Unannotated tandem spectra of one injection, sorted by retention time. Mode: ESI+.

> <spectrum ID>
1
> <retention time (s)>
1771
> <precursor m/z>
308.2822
|mass/charge|height|
|-----|-----|
|97.0960|9|
|103.0178|15|
|109.0829|10|
|113.1204|9|
|123.1064|10|
|126.1318|9|
|136.1513|11|
|138.1718|10|
|149.0100|5|
|149.9818|17|
|156.1367|18|
|162.2015|5|
|164.1783|5|
|178.2239|5|
|196.2308|13|
|198.1976|22|
|205.2321|17|
|207.2489|45|
|210.2352|28|
|212.2169|15|
|220.2339|13|
|224.2619|5|
|231.1756|5|
|233.2012|5|
|244.1541|5|
|245.3098|9|
|252.1749|6|
|263.1106|5|
|265.2364|10|
|266.3182|18|
|267.2505|17|
|272.3316|18|
|273.2438|100|
|279.3334|13|
|282.0878|15|
|292.2667|5|

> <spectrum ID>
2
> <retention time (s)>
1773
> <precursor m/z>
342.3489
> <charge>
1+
|mass/charge|height|
|-----|-----|
|96.0887|9|
|97.1009|8|
|173.8447|7|
|252.0968|7|
|267.2430|7|
|268.1549|7|
|282.3153|29|
|286.2807|8|
|298.3085|18|
|300.3257|100|
|324.3254|62|

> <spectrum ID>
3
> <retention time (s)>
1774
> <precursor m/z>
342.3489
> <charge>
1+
|mass/charge|height|
|-----|-----|
|109.1222|6|
|111.0684|4|
|123.0789|5|
|138.1746|6|
|281.2905|5|
|282.3041|20|
|308.1631|5|
|314.1841|6|
|324.3011|100|
|325.2406|26|

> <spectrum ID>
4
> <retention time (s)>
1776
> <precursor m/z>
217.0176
|mass/charge|height|
|-----|-----|
|83.0633|5|
|111.0199|11|
|115.0715|7|
|119.1585|5|
|135.0894|6|
|147.0056|7|
|155.0899|100|
|157.1927|68|
|173.1381|86|
|189.1156|8|
|199.1425|93|
|199.9460|4|

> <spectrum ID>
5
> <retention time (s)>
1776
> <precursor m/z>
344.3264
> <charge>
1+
|mass/charge|height|
|-----|-----|
|90.8711|5|
|92.8701|7|
|113.9844|5|
|128.9525|6|
|144.1107|6|
|149.0606|5|
|173.0971|12|
|201.1271|100|
|219.1348|6|
|289.0984|8|
|324.9843|5|

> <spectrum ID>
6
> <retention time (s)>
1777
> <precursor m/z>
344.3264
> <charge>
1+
|mass/charge|height|
|-----|-----|
|109.1346|6|
|111.0515|6|
|135.0992|5|
|149.1224|15|
|170.1202|5|
|173.0066|10|
|201.1700|100|
|213.1017|7|
|216.1137|5|
|230.0858|15|
|232.0322|7|
|234.2608|11|
|244.2595|9|
|256.7976|9|
|272.1888|5|
|285.2655|14|
|287.1245|7|
|289.2358|10|
|298.2859|12|
|326.3586|70|
|327.2905|73|

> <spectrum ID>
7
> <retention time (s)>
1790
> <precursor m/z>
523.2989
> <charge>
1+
|mass/charge|height|
|-----|-----|
|116.9773|14|
|193.0421|11|
|221.1256|11|
|309.1630|8|
|325.1949|49|
|401.2427|100|
|505.4677|7|

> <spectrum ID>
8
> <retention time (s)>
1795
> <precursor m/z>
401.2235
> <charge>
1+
|mass/charge|height|
|-----|-----|
|340.8426|6|
|345.1893|100|
|346.1870|13|
|355.3743|4|
|365.4362|8|
|383.2888|35|
|392.7839|4|

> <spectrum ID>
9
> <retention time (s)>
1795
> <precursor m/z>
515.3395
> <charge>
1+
|mass/charge|height|
|-----|-----|
|128.9534|7|
|385.1906|4|
|403.2025|18|
|441.2547|33|
|459.2658|100|
|497.3166|5|

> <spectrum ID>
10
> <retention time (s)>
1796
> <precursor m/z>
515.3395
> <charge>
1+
|mass/charge|height|
|-----|-----|
|417.5027|5|
|430.2303|7|
|441.2857|26|
|459.2885|100|
|471.3058|4|
|497.4004|35|

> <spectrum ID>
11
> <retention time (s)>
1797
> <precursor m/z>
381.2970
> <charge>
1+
|mass/charge|height|
|-----|-----|
|123.1440|7|
|137.0629|5|
|151.0499|5|
|207.0876|6|
|255.2549|5|
|265.2212|5|
|307.2767|8|
|321.2905|11|
|325.2920|17|
|337.3194|5|
|339.2355|5|
|345.3341|18|
|354.4242|10|
|363.4095|100|

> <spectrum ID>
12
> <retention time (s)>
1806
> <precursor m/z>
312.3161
|mass/charge|height|
|-----|-----|
|275.2717|5|
|276.2786|4|
|277.2690|46|
|294.2924|10|
|295.2966|100|

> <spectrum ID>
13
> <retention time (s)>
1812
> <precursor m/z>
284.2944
|mass/charge|height|
|-----|-----|
|266.2277|16|
|267.2517|100|
|284.2975|69|

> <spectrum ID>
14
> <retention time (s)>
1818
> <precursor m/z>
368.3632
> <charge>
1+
|mass/charge|height|
|-----|-----|
|106.0417|5|
|284.2650|4|
|295.2847|5|
|326.3506|5|
|333.3546|4|
|340.3453|100|
|341.3695|12|
|350.3228|37|
|351.3152|12|

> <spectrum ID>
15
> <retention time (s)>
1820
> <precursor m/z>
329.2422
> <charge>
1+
|mass/charge|height|
|-----|-----|
|149.1730|5|
|175.0857|11|
|181.0299|5|
|183.1084|5|
|189.1703|10|
|195.2398|8|
|197.1899|4|
|203.1760|5|
|209.2175|19|
|217.2729|6|
|251.0348|52|
|253.0166|100|
|254.0461|8|
|255.2245|11|
|263.3155|4|
|269.2321|24|
|271.2438|4|
|283.2678|4|
|287.1390|5|
|298.2874|21|
|299.3614|23|
|311.3237|62|
|312.1996|8|

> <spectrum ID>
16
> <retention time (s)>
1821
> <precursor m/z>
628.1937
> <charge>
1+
|mass/charge|height|
|-----|-----|
|207.0857|7|
|222.9887|37|
|241.3050|6|
|243.1566|5|
|341.3716|31|
|342.2792|6|
|344.2787|6|
|355.0707|26|
|371.0724|100|
|429.2536|4|
|445.0951|27|
|567.7057|6|
|569.3931|6|
|591.5519|4|
|593.0674|32|
|609.5754|6|
|610.4492|16|
|611.3729|28|

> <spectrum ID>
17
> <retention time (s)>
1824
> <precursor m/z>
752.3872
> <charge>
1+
|mass/charge|height|
|-----|-----|
|392.3035|4|
|468.2864|6|
|477.3212|7|
|530.2740|96|
|546.4050|6|
|562.2867|100|
|563.2866|16|
|694.4761|9|
|695.4805|12|
|696.4599|4|
|709.4606|11|
|724.5563|6|
|734.6370|5|

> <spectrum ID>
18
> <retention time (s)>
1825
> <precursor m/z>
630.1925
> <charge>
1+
|mass/charge|height|
|-----|-----|
|207.0237|12|
|208.0863|9|
|223.0994|15|
|225.1005|27|
|299.1369|11|
|329.1662|9|
|341.3109|8|
|345.0332|32|
|346.2028|22|
|347.2376|9|
|357.2488|21|
|362.0422|9|
|371.2080|59|
|372.1440|19|
|373.1943|67|
|374.9030|11|
|413.3373|13|
|441.3335|10|
|446.4292|11|
|447.3908|33|
|451.4717|9|
|459.2174|10|
|531.1758|9|
|555.6184|8|
|563.1166|8|
|570.7454|14|
|571.6712|10|
|585.5503|40|
|586.4065|13|
|594.5117|18|
|595.2306|50|
|599.5155|8|
|610.9754|10|
|611.6541|34|
|612.5771|100|
|613.4535|43|

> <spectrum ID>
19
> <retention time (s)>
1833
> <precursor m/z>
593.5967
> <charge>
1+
|mass/charge|height|
|-----|-----|
|284.2690|100|
|310.2917|30|
|575.6035|11|
|585.2657|5|

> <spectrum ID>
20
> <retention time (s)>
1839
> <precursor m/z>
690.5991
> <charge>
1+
|mass/charge|height|
|-----|-----|
|184.0441|54|
|199.9160|12|
|320.2452|15|
|325.2005|15|
|330.3336|17|
|331.3179|41|
|332.2810|26|
|349.2427|11|
|361.3226|11|
|372.2254|14|
|381.1412|19|
|382.2305|22|
|384.4678|11|
|385.1905|32|
|391.7133|12|
|406.1223|42|
|435.2697|11|
|493.3447|14|
|512.5871|15|
|532.5933|13|
|541.1337|18|
|560.3707|21|
|574.3633|11|
|592.6576|11|
|616.5224|20|
|629.6135|20|
|630.4685|52|
|631.5515|28|
|633.0419|20|
|633.9803|22|
|635.1744|42|
|645.4629|11|
|659.4066|20|
|672.6796|73|
|673.5095|52|
|690.6047|100|

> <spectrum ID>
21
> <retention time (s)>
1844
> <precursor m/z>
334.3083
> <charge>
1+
|mass/charge|height|
|-----|-----|
|96.9383|6|
|127.1135|5|
|140.9647|9|
|149.0268|8|
|163.2000|5|
|166.0282|4|
|179.0622|5|
|180.0881|5|
|201.1135|7|
|203.2507|8|
|233.2488|14|
|238.2691|7|
|252.2494|5|
|296.3367|4|
|298.3413|7|
|299.3299|36|
|316.3261|52|
|317.3535|100|

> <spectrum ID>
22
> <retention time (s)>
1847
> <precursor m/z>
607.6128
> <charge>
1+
|mass/charge|height|
|-----|-----|
|298.2403|52|
|310.3237|18|
|323.1951|100|
|341.1819|7|
|589.4945|6|

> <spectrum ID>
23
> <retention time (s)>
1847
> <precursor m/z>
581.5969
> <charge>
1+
|mass/charge|height|
|-----|-----|
|164.9217|4|
|239.0480|7|
|284.2939|21|
|298.3102|100|
|337.0234|17|
|393.0857|29|
|469.1215|12|
|525.1799|57|
|526.1870|10|

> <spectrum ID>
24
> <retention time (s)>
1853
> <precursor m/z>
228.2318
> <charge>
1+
|mass/charge|height|
|-----|-----|
|102.1203|13|
|114.0774|10|
|128.0325|25|
|139.9242|14|
|150.0779|5|
|158.1239|17|
|168.0768|25|
|169.1988|14|
|170.0251|22|
|174.1655|10|
|175.1528|17|
|182.0789|6|
|184.1673|10|
|186.1042|8|
|193.1339|44|
|193.7938|11|
|210.1237|100|
|211.1934|74|

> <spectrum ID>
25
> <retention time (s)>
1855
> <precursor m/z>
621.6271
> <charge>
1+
|mass/charge|height|
|-----|-----|
|108.9851|5|
|129.0117|5|
|162.9449|5|
|164.9194|8|
|179.0507|5|
|268.8263|5|
|310.3128|14|
|312.3258|100|
|350.8451|5|
|417.4258|6|
|432.8206|7|
|445.0425|6|
|458.4067|5|

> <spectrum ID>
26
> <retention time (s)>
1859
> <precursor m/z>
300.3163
|mass/charge|height|
|-----|-----|
|147.1060|5|
|167.1567|4|
|173.1006|8|
|193.0544|17|
|201.1923|5|
|208.2527|6|
|211.9935|4|
|223.0979|9|
|228.2821|7|
|229.2639|7|
|243.2145|6|
|244.1692|4|
|254.3083|7|
|256.9371|11|
|258.0970|16|
|263.9684|14|
|266.2806|5|
|282.2818|93|
|283.3277|100|
|284.1256|4|

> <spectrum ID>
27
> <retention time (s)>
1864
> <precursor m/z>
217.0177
|mass/charge|height|
|-----|-----|
|85.1152|9|
|155.0300|42|
|157.1020|58|
|173.0853|100|
|175.0810|17|
|189.0749|8|
|200.0839|8|

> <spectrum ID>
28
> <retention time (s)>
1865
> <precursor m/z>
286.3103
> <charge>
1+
|mass/charge|height|
|-----|-----|
|177.1629|12|
|226.1857|12|
|243.0749|5|
|258.3267|6|
|268.3183|100|
|269.2883|23|

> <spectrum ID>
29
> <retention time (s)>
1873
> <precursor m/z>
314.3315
|mass/charge|height|
|-----|-----|
|117.0579|8|
|184.1614|8|
|193.1118|4|
|203.1746|4|
|207.0869|10|
|242.1683|6|
|243.2860|4|
|272.1790|12|
|273.0826|8|
|279.2657|14|
|281.2242|7|
|296.3484|55|
|297.3284|100|

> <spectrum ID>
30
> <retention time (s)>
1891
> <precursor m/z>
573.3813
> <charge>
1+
|mass/charge|height|
|-----|-----|
|166.0034|11|
|185.0753|7|
|255.1610|17|
|274.2904|7|
|275.1822|8|
|287.2020|13|
|322.3369|7|
|364.3150|7|
|387.2623|7|
|391.2599|7|
|399.3646|11|
|405.2150|12|
|432.4568|12|
|435.4218|15|
|452.4602|17|
|453.2587|6|
|455.1730|15|
|471.5334|11|
|481.8244|12|
|489.1900|9|
|493.3553|9|
|501.5835|8|
|509.7485|12|
|513.1663|27|
|515.2806|45|
|516.6021|11|
|520.4103|13|
|528.3390|9|
|529.3790|27|
|542.2426|10|
|546.0139|7|
|554.4750|12|
|555.5318|100|
|556.5167|48|
|564.5189|12|
|565.1530|12|

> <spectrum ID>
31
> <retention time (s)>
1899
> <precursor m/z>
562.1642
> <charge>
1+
|mass/charge|height|
|-----|-----|
|233.1469|5|
|321.3383|4|
|361.3099|86|
|362.3348|9|
|477.0318|11|
|499.3512|13|
|501.4597|10|
|502.4789|7|
|515.3221|6|
|516.4102|20|
|517.3430|59|
|518.1351|5|
|526.5869|5|
|527.5804|4|
|543.6205|26|
|544.5170|100|
|545.3396|11|
|553.9113|11|

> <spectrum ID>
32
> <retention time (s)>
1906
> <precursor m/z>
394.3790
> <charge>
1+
|mass/charge|height|
|-----|-----|
|152.1161|5|
|164.1679|6|
|205.1243|5|
|251.0259|5|
|268.2366|5|
|278.0857|12|
|294.1498|5|
|309.0706|7|
|316.1553|7|
|335.3621|6|
|336.3115|18|
|338.3766|6|
|348.9727|9|
|350.3507|11|
|351.1198|5|
|352.3425|9|
|358.3546|5|
|359.3955|20|
|376.3388|75|
|377.3617|100|

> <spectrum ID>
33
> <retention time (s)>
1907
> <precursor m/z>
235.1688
|mass/charge|height|
|-----|-----|
|81.0800|8|
|94.9860|4|
|121.0885|16|
|123.0733|25|
|129.1733|5|
|131.0615|73|
|132.9995|11|
|135.0880|33|
|136.1110|8|
|137.1027|9|
|143.0714|9|
|151.1413|11|
|157.1210|43|
|165.1374|7|
|176.1500|5|
|179.1082|24|
|190.1586|8|
|191.0679|11|
|192.9663|34|
|207.1267|18|
|217.2203|100|

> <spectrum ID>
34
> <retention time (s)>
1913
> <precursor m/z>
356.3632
|mass/charge|height|
|-----|-----|
|92.1239|21|
|128.9531|90|
|262.8852|20|
|283.8664|25|
|284.2945|38|
|295.2987|42|
|300.0188|20|
|300.3238|36|
|302.1875|20|
|326.3434|31|
|326.8530|26|
|338.3418|100|
|349.7574|20|

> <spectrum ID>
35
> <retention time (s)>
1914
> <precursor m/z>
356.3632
|mass/charge|height|
|-----|-----|
|90.0655|12|
|134.9667|9|
|179.1203|6|
|221.0726|4|
|222.1107|4|
|268.2595|10|
|269.2132|8|
|279.3451|5|
|295.2992|12|
|298.2752|7|
|299.2205|5|
|311.3492|12|
|314.7175|6|
|326.3025|7|
|328.3395|25|
|338.4066|100|
|339.3235|40|
|347.7782|8|

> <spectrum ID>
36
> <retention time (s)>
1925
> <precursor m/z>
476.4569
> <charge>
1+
|mass/charge|height|
|-----|-----|
|267.2357|5|
|279.2718|8|
|327.1496|4|
|367.4288|5|
|377.3840|9|
|391.2253|11|
|403.3482|5|
|416.3321|12|
|417.2881|4|
|418.6923|5|
|419.3866|4|
|420.3142|13|
|421.3175|12|
|433.4398|5|
|434.2770|4|
|440.3162|14|
|448.5250|5|
|458.4548|46|
|459.3997|100|
|469.0129|6|

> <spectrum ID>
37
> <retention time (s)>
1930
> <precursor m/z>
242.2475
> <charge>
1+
|mass/charge|height|
|-----|-----|
|81.1155|7|
|96.9416|14|
|122.0596|8|
|124.0780|5|
|128.9917|26|
|132.9878|14|
|135.0452|14|
|137.9209|5|
|143.0013|19|
|160.8461|4|
|164.8850|9|
|167.9790|13|
|168.9834|8|
|178.0438|9|
|182.0150|20|
|197.1300|9|
|199.0724|9|
|200.1230|15|
|206.1741|22|
|207.1830|17|
|224.2709|95|
|225.2384|100|

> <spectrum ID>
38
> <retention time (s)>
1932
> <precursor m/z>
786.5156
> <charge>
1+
|mass/charge|height|
|-----|-----|
|183.9802|100|
|372.1422|5|
|429.2257|4|
|433.4755|72|
|448.0532|10|
|473.4282|6|
|483.2049|10|
|546.0043|6|
|564.7191|4|
|601.7282|18|
|679.1183|6|
|692.8245|5|
|702.0270|5|
|714.2701|12|
|723.5975|8|
|726.5612|14|
|727.8279|11|
|730.5267|6|
|741.6707|6|
|754.8057|9|
|755.8728|8|
|768.7158|18|
|769.4943|11|

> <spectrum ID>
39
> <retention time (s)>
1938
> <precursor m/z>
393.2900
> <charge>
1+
|mass/charge|height|
|-----|-----|
|109.1010|8|
|123.1172|5|
|128.9531|4|
|149.0233|100|
|150.0267|89|
|151.0280|39|
|167.0339|5|
|168.0368|6|
|169.0371|5|
|219.1733|6|
|335.3288|5|
|351.3628|6|

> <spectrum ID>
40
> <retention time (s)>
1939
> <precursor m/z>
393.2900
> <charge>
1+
|mass/charge|height|
|-----|-----|
|70.9856|24|
|72.1065|5|
|113.0224|40|
|114.0942|24|
|115.0641|6|
|148.9052|98|
|149.9125|77|
|150.9225|53|
|166.9094|16|
|167.9456|20|
|168.9913|14|
|261.2503|4|
|262.1840|14|
|263.1039|17|
|279.1021|15|
|280.1017|76|
|281.1008|100|
|335.2846|19|
|375.3176|26|
|376.2867|20|

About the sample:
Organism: Homo sapiens
Instrument: LTQ Orbitrap Velos
Material: Calu-3 2B4 cells
Method: lipidomics, positive mode
Treatment: MERS-CoV delta4b mutant infection
Time: 18 hours
Title: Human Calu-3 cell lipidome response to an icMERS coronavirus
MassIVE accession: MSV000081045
